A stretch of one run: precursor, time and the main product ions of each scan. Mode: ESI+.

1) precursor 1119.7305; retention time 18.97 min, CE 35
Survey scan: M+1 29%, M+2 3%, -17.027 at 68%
strong (>30%): 599.2067 891.3260 901.8762 1101.3535
medium (5-30%): 784.6247

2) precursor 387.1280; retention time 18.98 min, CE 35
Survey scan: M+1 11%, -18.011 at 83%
strong (>30%): 369.1084
weak (<5%): 207.0419 351.0410 371.7759

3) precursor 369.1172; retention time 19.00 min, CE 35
strong (>30%): 207.0811
medium (5-30%): 175.1139 351.1025
weak (<5%): 291.1420 328.1978

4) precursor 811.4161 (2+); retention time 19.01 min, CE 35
strong (>30%): 680.1890 736.7061
medium (5-30%): 666.1984 680.9349 722.7455 737.4644 788.2440 788.9196 793.2274 793.8834 1066.4526 1164.5073 1165.5560 1166.5620 1222.5962
weak (<5%): 666.9001 802.0276 1065.4465

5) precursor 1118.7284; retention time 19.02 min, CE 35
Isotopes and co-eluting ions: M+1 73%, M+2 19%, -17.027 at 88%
strong (>30%): 391.1053 610.1924 739.7621 775.5941 810.7500 814.6639 877.6312 1091.8358 1100.1074
medium (5-30%): 667.1694

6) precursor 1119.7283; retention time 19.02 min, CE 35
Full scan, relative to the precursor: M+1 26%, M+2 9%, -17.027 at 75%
strong (>30%): 475.2181 876.5443 894.9846 1091.5471

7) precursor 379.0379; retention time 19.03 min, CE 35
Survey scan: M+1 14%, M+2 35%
strong (>30%): 309.9901 310.9561

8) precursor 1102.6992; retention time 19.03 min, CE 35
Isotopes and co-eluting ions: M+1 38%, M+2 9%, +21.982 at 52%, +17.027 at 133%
strong (>30%): 665.2892 666.3359 1084.6550
medium (5-30%): 339.2474 485.3419 486.2538 487.2194 607.3212 608.2238 647.2637 648.2919 892.4176 893.4320 971.4520 989.5205 1044.2885 1083.8142
weak (<5%): 504.1741

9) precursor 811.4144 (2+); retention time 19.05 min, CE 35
strong (>30%): 680.5280 736.6341
medium (5-30%): 666.1219 679.7797 722.6207 727.7673 737.4894 787.8720 788.5884 793.3151 801.8920 1065.4666 1164.5287 1165.5771 1221.5830 1222.6748
weak (<5%): 794.0182 1066.4807

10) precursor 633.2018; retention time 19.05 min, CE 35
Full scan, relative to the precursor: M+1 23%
strong (>30%): 308.9622 470.9780
medium (5-30%): 291.1062 453.0615
weak (<5%): 231.1476 308.3038

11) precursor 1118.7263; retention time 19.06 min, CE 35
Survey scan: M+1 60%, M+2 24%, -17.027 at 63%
strong (>30%): 870.3684 887.4685 1089.7955
medium (5-30%): 680.6264

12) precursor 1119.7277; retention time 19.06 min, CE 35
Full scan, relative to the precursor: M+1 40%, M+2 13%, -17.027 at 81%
strong (>30%): 1101.0770
medium (5-30%): 910.6447 985.0522

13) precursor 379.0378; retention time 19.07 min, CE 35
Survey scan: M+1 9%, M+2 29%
strong (>30%): 310.0045 311.0173

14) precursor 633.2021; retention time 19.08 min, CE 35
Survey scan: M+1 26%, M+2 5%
strong (>30%): 308.9135 471.0706
medium (5-30%): 291.0498 452.9664

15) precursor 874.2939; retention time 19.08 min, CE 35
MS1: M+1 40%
strong (>30%): 744.0295 800.3425
medium (5-30%): 291.1526 307.9746 309.1987 588.4293 630.7863 632.7758 675.6602 681.6210 751.3229 754.3210 754.9630 786.2851 805.2307 824.4060 851.1726 852.0660

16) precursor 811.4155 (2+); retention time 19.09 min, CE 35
strong (>30%): 680.1374 736.4386 737.0749
medium (5-30%): 666.1903 680.9289 722.7231 727.7071 787.7898 788.5591 793.2391 794.0307 801.8334 1065.5157 1066.5630 1164.5173 1165.5635 1221.6755 1222.6404

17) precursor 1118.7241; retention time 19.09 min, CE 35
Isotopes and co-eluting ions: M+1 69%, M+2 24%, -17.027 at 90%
strong (>30%): 1056.4482

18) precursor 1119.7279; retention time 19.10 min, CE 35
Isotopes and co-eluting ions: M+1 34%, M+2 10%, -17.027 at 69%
strong (>30%): 383.9951 395.2121 486.3301 577.3607 931.3695 1060.2349
medium (5-30%): 1101.2120

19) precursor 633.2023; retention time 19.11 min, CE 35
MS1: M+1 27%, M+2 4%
strong (>30%): 308.8783 471.0583
medium (5-30%): 291.0277 453.0215

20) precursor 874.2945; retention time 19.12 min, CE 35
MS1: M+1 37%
strong (>30%): 425.0198 487.4216 633.0316 655.2906 690.1196 705.8214 729.8646 787.0234 800.5542 820.3115 835.6731 856.4152 857.0291
medium (5-30%): 470.9934 699.2958 850.5230 853.2155 855.3038

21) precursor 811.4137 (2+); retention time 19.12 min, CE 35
strong (>30%): 680.1916 736.7277
medium (5-30%): 666.2066 680.8752 722.7961 737.4687 788.2217 789.0051 793.2381 793.9409 1066.4446 1164.6562 1165.6223 1222.6196
weak (<5%): 736.0837 995.3748 1065.5322 1221.6211

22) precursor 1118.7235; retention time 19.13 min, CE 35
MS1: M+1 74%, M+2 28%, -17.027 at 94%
strong (>30%): 1006.2352 1101.0533
medium (5-30%): 971.4458

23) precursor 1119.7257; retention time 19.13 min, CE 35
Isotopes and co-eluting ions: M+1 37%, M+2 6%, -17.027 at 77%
strong (>30%): 758.6439 781.6041 972.1511 1092.0984
medium (5-30%): 473.3968 986.8555

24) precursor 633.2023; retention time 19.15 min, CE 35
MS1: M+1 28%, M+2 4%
strong (>30%): 308.9455 470.9980
medium (5-30%): 291.2065 453.0694

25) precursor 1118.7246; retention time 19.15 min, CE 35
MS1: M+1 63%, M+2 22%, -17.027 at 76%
strong (>30%): 663.1026
medium (5-30%): 767.4131 1091.4272

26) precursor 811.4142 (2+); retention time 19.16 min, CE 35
strong (>30%): 680.1199 736.6426
medium (5-30%): 665.7990 666.4368 680.9557 722.7554 737.4813 788.1584 788.9279 793.2521 794.0943 1065.4830 1164.5815 1165.5575 1221.6211 1222.6254
weak (<5%): 728.0229 1066.6030

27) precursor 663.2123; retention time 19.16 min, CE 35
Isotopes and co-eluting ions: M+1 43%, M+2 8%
strong (>30%): 321.1450 339.0314 500.8928
weak (<5%): 261.0645

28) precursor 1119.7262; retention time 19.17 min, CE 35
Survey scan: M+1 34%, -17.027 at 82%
strong (>30%): 697.1591 874.5841 914.7620
medium (5-30%): 810.7903 894.4512

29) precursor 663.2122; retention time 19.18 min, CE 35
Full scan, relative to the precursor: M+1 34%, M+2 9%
strong (>30%): 321.1238 339.0329 500.9013
weak (<5%): 261.0127 483.0347

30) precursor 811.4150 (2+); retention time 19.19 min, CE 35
strong (>30%): 680.4648 736.6019
medium (5-30%): 666.0943 679.8494 722.6818 737.4834 787.8484 788.5877 793.6150 1065.5017 1164.5309 1165.5192 1221.5382
weak (<5%): 727.7687 802.1323 994.4048 1066.4995 1222.5563

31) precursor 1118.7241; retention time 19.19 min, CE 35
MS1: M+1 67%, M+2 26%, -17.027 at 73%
strong (>30%): 834.6787
medium (5-30%): 668.1796 992.1438 1074.3784

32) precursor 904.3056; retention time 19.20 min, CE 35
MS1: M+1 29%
strong (>30%): 744.3933 754.3319 846.2297
medium (5-30%): 458.2645 505.3808 556.2747 610.3470 614.3882 635.4771 663.0918 724.6447 761.5547 814.7944 885.3405 886.6660
weak (<5%): 667.1143

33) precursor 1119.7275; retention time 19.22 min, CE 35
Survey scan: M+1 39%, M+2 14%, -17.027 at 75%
strong (>30%): 798.7569 877.5000 948.2761 1072.7382
medium (5-30%): 1091.8763

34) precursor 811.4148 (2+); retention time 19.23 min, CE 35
strong (>30%): 680.1347 736.6373
medium (5-30%): 666.5486 680.9815 722.7432 737.4438 788.2845 788.9787 793.7278 1065.4624 1066.4957 1164.4761 1165.4727 1166.4363 1221.5908
weak (<5%): 728.1912 801.7132 1222.5554

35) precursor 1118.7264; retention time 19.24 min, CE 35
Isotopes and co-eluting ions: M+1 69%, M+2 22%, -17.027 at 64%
strong (>30%): 602.4008 737.8293 963.0442
medium (5-30%): 799.1741 817.7369 1016.7559

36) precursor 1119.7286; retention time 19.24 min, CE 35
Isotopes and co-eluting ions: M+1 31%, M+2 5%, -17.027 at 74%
strong (>30%): 763.6994 876.5967 1005.1075 1091.4767

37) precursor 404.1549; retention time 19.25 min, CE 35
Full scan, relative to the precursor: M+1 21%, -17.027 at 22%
strong (>30%): 183.1241 219.0683 273.1499 360.3927 362.7320 369.0532 386.2041 387.3965 388.8488
medium (5-30%): 198.2213 215.1719 224.7522 269.1289 357.9475

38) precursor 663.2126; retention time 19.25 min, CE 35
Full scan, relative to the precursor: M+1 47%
strong (>30%): 321.1634 339.1392 501.0214
medium (5-30%): 338.3780 398.9724 500.3931 592.5949 645.7072
weak (<5%): 367.0673 439.0202 482.3597 483.2870 521.2522 556.6810 564.6373 583.5129 596.1663 627.0317

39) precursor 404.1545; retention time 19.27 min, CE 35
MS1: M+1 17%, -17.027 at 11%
strong (>30%): 225.2075 279.1784 339.1039 362.0887 369.3975 373.3213 380.2141 386.3656 387.2233
medium (5-30%): 249.9301 283.1109 295.1403 350.9994

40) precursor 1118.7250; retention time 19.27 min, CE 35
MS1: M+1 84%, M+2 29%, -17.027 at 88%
strong (>30%): 808.8917 838.7463 928.6929 1008.6655 1075.4183
medium (5-30%): 858.3149

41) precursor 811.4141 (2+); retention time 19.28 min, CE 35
strong (>30%): 680.6389 736.7293
medium (5-30%): 666.0980 667.0472 680.0009 722.6897 728.1358 737.4886 788.4195 793.1340 794.0613 802.1463 1065.7147 1066.5867 1164.4408 1165.4971 1222.6849
weak (<5%): 1166.4763

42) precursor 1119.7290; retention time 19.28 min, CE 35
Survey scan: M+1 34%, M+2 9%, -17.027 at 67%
strong (>30%): 486.3389 818.3101 988.0123 1038.3264 1069.2854
medium (5-30%): 436.6663 863.7294 1091.8431

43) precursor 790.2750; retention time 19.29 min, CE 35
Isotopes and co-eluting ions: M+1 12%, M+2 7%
strong (>30%): 284.0167 465.5657 481.2378 488.3394 519.1798 583.4484 595.4005 607.4083 610.2717 627.1118 679.6027 710.3066 749.3580 757.9301 763.9428 766.5139 773.7333 775.0507

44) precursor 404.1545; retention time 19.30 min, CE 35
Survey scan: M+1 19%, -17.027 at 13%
strong (>30%): 160.1513 347.0894 372.8847 386.1886 386.9250 394.7397
medium (5-30%): 275.2332 297.7439 302.0132 305.1031 315.2001 388.1367 389.4405 390.1024

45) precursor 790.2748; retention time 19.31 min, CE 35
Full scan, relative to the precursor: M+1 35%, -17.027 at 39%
strong (>30%): 362.3184 370.3159 497.1152 500.3461 503.1870 511.2882 627.5467 642.2779 644.5831 659.4917 716.2919 730.2090 772.1397 773.1740 781.2858
medium (5-30%): 462.7053 609.5312 740.4071

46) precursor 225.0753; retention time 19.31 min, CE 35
strong (>30%): 207.0954

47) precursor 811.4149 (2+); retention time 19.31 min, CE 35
strong (>30%): 680.0649 736.5989
medium (5-30%): 666.1158 680.9671 722.4185 723.0456 737.4611 787.8439 788.5331 1065.5125 1164.4954 1165.5801 1221.5103
weak (<5%): 728.0179 793.3581 794.0529 1066.5276 1222.5471

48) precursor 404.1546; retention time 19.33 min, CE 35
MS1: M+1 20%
strong (>30%): 331.3354 386.1425 389.0613
medium (5-30%): 142.0263 208.2590 239.0872 313.2542 330.0546 341.9889 344.2383 372.0975 376.1899

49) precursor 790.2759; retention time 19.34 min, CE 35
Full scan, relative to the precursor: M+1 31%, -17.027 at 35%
strong (>30%): 403.9989 428.7452 571.4786 592.2361 628.3646 749.4614 772.3807
medium (5-30%): 337.0714 399.4286 548.8171 587.2230 597.3244 645.3708 691.4090 696.7682 726.0384 757.2906 758.1695

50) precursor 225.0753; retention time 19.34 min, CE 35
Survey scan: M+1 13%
strong (>30%): 207.0550

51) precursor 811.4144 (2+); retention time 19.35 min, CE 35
strong (>30%): 680.5219 736.5943
medium (5-30%): 666.0310 679.8297 722.6946 737.4628 788.0848 793.6522 801.7322 1065.5614 1164.5527 1165.5657 1221.5464
weak (<5%): 727.7232 788.9639 994.4182 1166.6304 1222.5232

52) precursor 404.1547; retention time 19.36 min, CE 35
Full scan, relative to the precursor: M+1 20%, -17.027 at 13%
strong (>30%): 207.2027 225.1535 242.0742 342.2748 357.7820 375.3456 386.2398
medium (5-30%): 239.2979 264.8729 267.3182 347.9731 372.0948 391.9596

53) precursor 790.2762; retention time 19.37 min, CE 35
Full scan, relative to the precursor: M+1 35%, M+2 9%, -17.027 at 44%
strong (>30%): 286.1306 483.2245 552.4534 553.2164 570.4460 608.8497 627.6516 628.5904 644.7264 678.8389 682.5338 762.9022
medium (5-30%): 396.2830 475.4011 591.2441 623.4164 625.1080 681.1296

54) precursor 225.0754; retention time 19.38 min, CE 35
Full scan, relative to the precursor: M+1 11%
strong (>30%): 207.0790

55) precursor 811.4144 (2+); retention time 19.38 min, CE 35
strong (>30%): 680.2221 736.7355 737.4863
medium (5-30%): 666.5536 681.0182 722.8969 788.4654 794.1479 1066.6307 1164.5699 1165.5416 1166.6337 1222.6771
weak (<5%): 665.8351 728.6139 793.2684 801.7088 1065.6494

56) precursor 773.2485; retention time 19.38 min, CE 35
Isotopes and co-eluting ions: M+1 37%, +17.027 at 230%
strong (>30%): 364.4064 442.6555 446.0805 468.0645 498.2274 515.0068 548.9431 607.4448 643.9557 665.3175 683.0898
medium (5-30%): 232.0367 411.2394 574.4098 641.5732 660.5345 716.6099 733.3276

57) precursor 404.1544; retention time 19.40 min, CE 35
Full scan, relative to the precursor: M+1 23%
strong (>30%): 207.1028 224.8782 247.3020 248.9196 273.9371 317.1943 372.1732 386.3000
medium (5-30%): 129.9691 146.9045 239.8876 303.0692 348.0444 373.8539 375.2066

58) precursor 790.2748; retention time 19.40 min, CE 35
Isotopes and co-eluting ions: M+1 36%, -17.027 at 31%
strong (>30%): 324.9330 504.3468 627.4715 628.1597 691.5130 697.5176 773.1202
medium (5-30%): 338.8487 374.0773 404.2958 408.0410 413.1911 448.6523 594.3754 639.2410 680.7737 684.5806 771.8071

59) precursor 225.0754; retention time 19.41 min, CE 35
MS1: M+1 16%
strong (>30%): 207.1023

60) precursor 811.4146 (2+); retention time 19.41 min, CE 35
strong (>30%): 680.0745 736.6183
medium (5-30%): 666.1315 680.9500 722.6677 728.0777 737.3728 787.9349 788.5974 793.5666 1065.4602 1066.6096 1164.5529 1165.6399 1221.6923 1222.6069
weak (<5%): 723.5945 994.4597

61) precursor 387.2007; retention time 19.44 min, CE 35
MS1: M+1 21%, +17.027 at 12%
strong (>30%): 207.1297 224.8241 368.8142
medium (5-30%): 149.1638 189.1617
weak (<5%): 119.0769 163.0233 165.1424

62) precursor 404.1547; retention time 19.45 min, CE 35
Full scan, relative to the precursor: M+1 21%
strong (>30%): 225.1822 391.4411
medium (5-30%): 207.0772 241.8731 360.4240 368.1115 376.2932 386.3611
weak (<5%): 329.7183 389.1560

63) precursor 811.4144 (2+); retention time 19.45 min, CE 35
strong (>30%): 680.2224 736.6848
medium (5-30%): 665.8635 666.4792 681.1550 722.7764 737.4936 788.2896 788.9113 794.0592 801.9531 1066.4971 1164.5559 1165.5181 1221.5896 1222.6262
weak (<5%): 793.2664 1065.4702

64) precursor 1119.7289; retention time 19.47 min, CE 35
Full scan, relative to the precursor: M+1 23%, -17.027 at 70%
strong (>30%): 608.3607 796.2949 893.5154 895.7903 987.7378 996.3618 1082.0178
medium (5-30%): 1014.2125

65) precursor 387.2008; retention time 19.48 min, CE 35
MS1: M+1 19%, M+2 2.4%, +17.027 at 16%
strong (>30%): 207.0874
medium (5-30%): 149.1334 161.1894 189.1909 224.8837 368.3634 369.1559
weak (<5%): 163.1384

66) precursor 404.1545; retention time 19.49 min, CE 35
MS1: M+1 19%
strong (>30%): 207.1270 225.0334
medium (5-30%): 330.7197
weak (<5%): 175.2185 272.3045 386.2054 387.9038

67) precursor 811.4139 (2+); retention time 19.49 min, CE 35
strong (>30%): 680.1622 736.6224
medium (5-30%): 665.7528 666.6291 681.0823 722.6782 737.5123 787.7975 788.5118 793.1335 794.1214 1065.4126 1164.5759 1165.5900 1221.5275 1222.6021
weak (<5%): 801.7783 1166.5334

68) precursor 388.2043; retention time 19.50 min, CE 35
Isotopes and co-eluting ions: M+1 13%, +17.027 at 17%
strong (>30%): 208.2237 225.1054 369.9358 371.2823
medium (5-30%): 189.2170 207.0291 226.0857 259.0594 338.0112 338.9687 341.1388 353.0857 372.2658 372.9289
weak (<5%): 163.9934 215.8296 284.6958 329.2975

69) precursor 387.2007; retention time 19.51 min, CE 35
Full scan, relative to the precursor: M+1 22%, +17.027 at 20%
strong (>30%): 207.1120 368.9915
medium (5-30%): 149.1541 161.1551 189.1165 225.1285 368.3476
weak (<5%): 147.1037 191.0093 367.6848 370.9890

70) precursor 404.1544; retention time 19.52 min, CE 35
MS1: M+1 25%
strong (>30%): 207.1366 225.0493
medium (5-30%): 241.8135
weak (<5%): 175.1536

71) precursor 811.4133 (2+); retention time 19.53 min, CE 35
strong (>30%): 680.0981 736.6200
medium (5-30%): 666.1697 681.0226 722.7234 737.3890 788.1131 793.5750 801.7684 1065.5098 1164.5688 1165.5854 1221.5048 1222.5067
weak (<5%): 727.6668 788.9036 1066.5068 1166.5024

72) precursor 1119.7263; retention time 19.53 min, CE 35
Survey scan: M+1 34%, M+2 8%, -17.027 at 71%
strong (>30%): 944.2609 1086.8960
medium (5-30%): 873.8020

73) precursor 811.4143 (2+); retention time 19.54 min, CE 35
strong (>30%): 680.2192 736.5085 737.1426
medium (5-30%): 666.4957 681.0926 722.8124 728.2447 788.7054 793.4589 794.1340 1065.4490 1066.5208 1164.6948 1165.5789 1166.6106 1222.5586
weak (<5%): 994.4971 995.5069

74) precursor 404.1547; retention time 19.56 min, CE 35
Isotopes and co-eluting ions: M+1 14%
strong (>30%): 207.1514 225.0951
medium (5-30%): 327.2431 354.3520 394.7898
weak (<5%): 308.2004 317.9997 328.0724 346.2331 366.4526 376.0256 377.7695 386.0567

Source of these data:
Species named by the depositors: Brassica oleracea var. capitata
Acquired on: LTQ-FT (Thermo Fisher Scientific)
Run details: cultivar: K7-705; tissue: leaf; organism: Brassica oleracea var. capitata
Title: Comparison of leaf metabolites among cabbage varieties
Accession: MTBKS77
